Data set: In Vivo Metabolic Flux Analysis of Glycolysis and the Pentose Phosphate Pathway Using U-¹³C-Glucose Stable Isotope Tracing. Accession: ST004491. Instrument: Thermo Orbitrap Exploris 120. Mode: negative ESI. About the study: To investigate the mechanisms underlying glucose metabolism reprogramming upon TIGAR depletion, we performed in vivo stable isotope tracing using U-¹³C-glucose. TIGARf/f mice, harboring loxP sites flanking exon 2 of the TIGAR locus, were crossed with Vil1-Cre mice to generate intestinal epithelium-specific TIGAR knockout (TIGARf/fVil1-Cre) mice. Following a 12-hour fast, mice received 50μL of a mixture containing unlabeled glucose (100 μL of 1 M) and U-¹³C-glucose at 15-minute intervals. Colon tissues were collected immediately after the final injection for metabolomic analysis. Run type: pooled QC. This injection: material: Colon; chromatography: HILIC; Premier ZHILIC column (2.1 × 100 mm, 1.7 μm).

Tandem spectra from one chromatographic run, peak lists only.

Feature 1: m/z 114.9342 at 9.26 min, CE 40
+++ [30-100%] | 114.9341
++ [5-30%] | 97.9313
+ [0-5%] | 84.9388, 99.9260

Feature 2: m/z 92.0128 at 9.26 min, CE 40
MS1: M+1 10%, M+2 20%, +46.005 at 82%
+++ [30-100%] | 65.0146, 66.0098
++ [5-30%] | 53.9314, 74.0485

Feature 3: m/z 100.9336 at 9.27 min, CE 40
+++ [30-100%] | 100.9461, 101.0608
++ [5-30%] | 100.9259, 100.9336

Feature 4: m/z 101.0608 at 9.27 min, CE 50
+++ [30-100%] | 101.0608
++ [5-30%] | 97.7165

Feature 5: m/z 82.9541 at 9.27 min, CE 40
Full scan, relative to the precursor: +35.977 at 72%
+++ [30-100%] | 82.9542
+ [0-5%] | 55.9820, 66.9595

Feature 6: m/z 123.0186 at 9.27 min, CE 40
+++ [30-100%] | 79.9575, 123.0190

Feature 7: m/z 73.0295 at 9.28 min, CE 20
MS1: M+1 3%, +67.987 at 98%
+++ [30-100%] | 71.9609

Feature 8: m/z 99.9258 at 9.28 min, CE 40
+++ [30-100%] | 99.9258
+ [0-5%] | 52.7103, 55.5237

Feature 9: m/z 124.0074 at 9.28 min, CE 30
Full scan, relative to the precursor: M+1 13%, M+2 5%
+++ [30-100%] | 79.9574, 124.0074
+ [0-5%] | 82.8879, 92.0085

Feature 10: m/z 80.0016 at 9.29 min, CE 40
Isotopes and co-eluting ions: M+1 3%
+++ [30-100%] | 80.0016
+ [0-5%] | 52.9434, 52.9971, 53.3286, 54.1485, 54.6387

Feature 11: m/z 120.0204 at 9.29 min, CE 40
+++ [30-100%] | 93.0207
++ [5-30%] | 61.9884, 66.0098

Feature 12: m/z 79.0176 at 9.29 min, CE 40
+++ [30-100%] | 79.0176
++ [5-30%] | 54.8962

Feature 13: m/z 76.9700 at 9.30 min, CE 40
+++ [30-100%] | 76.9702
++ [5-30%] | 57.3402, 59.2032, 72.3928

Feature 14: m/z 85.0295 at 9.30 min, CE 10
+++ [30-100%] | 84.9513, 84.9908, 85.0044, 85.0296

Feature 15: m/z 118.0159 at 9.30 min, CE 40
+++ [30-100%] | 100.9259, 118.0158
++ [5-30%] | 90.0099

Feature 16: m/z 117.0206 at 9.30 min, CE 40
+++ [30-100%] | 99.9258
++ [5-30%] | 117.0205

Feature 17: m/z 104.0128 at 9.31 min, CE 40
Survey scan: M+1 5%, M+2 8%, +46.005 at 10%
+++ [30-100%] | 104.0127
++ [5-30%] | 50.4994, 58.8775, 67.8962, 75.1570

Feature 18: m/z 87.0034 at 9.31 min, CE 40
+++ [30-100%] | 87.0034
+ [0-5%] | 62.0585

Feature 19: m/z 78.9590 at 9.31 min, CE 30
+++ [30-100%] | 64.8972, 78.9591

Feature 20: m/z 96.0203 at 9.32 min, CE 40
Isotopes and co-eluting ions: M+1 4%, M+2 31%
+++ [30-100%] | 96.0203
+ [0-5%] | 71.9908, 77.9694

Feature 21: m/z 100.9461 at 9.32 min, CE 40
+++ [30-100%] | 100.9461
+ [0-5%] | 50.9779

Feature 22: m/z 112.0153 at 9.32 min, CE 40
+++ [30-100%] | 68.0015, 112.0156

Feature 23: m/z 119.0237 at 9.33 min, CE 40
+++ [30-100%] | 66.0098, 76.9701, 101.9238
++ [5-30%] | 60.9752, 62.0768, 92.0128, 93.0207, 94.9807, 101.0066

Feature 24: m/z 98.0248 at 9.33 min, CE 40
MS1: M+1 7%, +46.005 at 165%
+++ [30-100%] | 98.0247
++ [5-30%] | 51.8221, 82.8318

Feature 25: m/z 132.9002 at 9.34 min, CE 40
+++ [30-100%] | 132.9002
++ [5-30%] | 71.0138, 97.9314, 115.0040
+ [0-5%] | 56.0327, 115.9210

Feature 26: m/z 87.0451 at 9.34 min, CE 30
+++ [30-100%] | 87.0453
++ [5-30%] | 67.5155, 69.0609, 74.7902, 75.2039, 81.4024

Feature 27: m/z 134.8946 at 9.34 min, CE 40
+++ [30-100%] | 134.8947
++ [5-30%] | 66.0098
+ [0-5%] | 92.0265, 93.0207, 93.0345, 99.9259, 108.0315, 120.0219

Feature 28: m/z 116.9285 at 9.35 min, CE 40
+++ [30-100%] | 100.9258
++ [5-30%] | 90.0096

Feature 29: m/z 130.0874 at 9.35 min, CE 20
+++ [30-100%] | 130.0873
++ [5-30%] | 52.9461, 55.6856, 97.2281

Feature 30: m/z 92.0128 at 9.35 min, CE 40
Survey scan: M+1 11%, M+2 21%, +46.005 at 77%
+++ [30-100%] | 65.0146, 66.0099
++ [5-30%] | 83.4086

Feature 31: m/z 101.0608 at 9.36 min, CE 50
+++ [30-100%] | 100.9462, 101.0607
++ [5-30%] | 100.9260, 100.9335, 100.9610

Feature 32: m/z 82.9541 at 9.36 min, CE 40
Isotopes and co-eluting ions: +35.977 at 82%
+++ [30-100%] | 82.9541
+ [0-5%] | 74.9591

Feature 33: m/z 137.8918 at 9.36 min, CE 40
+++ [30-100%] | 137.8917
++ [5-30%] | 58.7204, 92.4701, 96.4183, 108.0220

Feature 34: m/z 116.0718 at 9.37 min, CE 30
+++ [30-100%] | 99.9258
++ [5-30%] | 116.0715

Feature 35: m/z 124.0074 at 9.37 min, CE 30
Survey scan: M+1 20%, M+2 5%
+++ [30-100%] | 124.0075
++ [5-30%] | 59.9879, 79.9575

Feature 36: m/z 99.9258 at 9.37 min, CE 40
+++ [30-100%] | 99.9259
+ [0-5%] | 55.5749, 66.5270

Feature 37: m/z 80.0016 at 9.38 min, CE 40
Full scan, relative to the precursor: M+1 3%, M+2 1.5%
+++ [30-100%] | 80.0017
+ [0-5%] | 79.9572

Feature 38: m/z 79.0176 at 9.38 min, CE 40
+++ [30-100%] | 79.0176
++ [5-30%] | 62.2592, 66.5641

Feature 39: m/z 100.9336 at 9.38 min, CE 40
+++ [30-100%] | 100.9461, 101.0609
++ [5-30%] | 100.9261, 100.9336

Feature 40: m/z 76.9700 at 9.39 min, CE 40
+++ [30-100%] | 76.9701
++ [5-30%] | 61.1835, 70.3786

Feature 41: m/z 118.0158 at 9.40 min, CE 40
+++ [30-100%] | 100.9259, 118.0158
++ [5-30%] | 90.0095

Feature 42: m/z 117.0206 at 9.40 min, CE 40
+++ [30-100%] | 99.9259
++ [5-30%] | 117.0207

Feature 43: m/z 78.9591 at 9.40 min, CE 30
+++ [30-100%] | 78.9190, 78.9593, 79.0176

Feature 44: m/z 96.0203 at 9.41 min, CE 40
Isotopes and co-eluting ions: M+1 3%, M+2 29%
+++ [30-100%] | 96.0204
+ [0-5%] | 54.0447, 77.9700, 78.8808

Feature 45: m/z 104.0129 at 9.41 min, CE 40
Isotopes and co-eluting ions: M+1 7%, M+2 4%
+++ [30-100%] | 104.0130
++ [5-30%] | 90.6733
+ [0-5%] | 56.1937

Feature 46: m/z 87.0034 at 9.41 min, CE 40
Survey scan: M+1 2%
+++ [30-100%] | 87.0034
++ [5-30%] | 87.0452

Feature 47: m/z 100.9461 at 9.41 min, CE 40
+++ [30-100%] | 100.9461, 101.0609
++ [5-30%] | 100.9261, 100.9336, 100.9613

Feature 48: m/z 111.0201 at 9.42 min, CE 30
+++ [30-100%] | 111.0199
++ [5-30%] | 50.1322, 50.2783, 70.5916, 108.7870

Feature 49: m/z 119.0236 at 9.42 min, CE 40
+++ [30-100%] | 66.0098, 76.9700, 101.9237
++ [5-30%] | 54.9601, 60.9753, 65.0151, 81.0982, 92.0130, 93.0209, 94.9810, 99.9259, 101.0066, 117.0020

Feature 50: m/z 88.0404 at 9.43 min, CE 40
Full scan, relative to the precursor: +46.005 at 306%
+++ [30-100%] | 88.0404
++ [5-30%] | 71.0303

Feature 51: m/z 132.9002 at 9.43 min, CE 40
+++ [30-100%] | 132.9003
++ [5-30%] | 71.0142, 115.0037
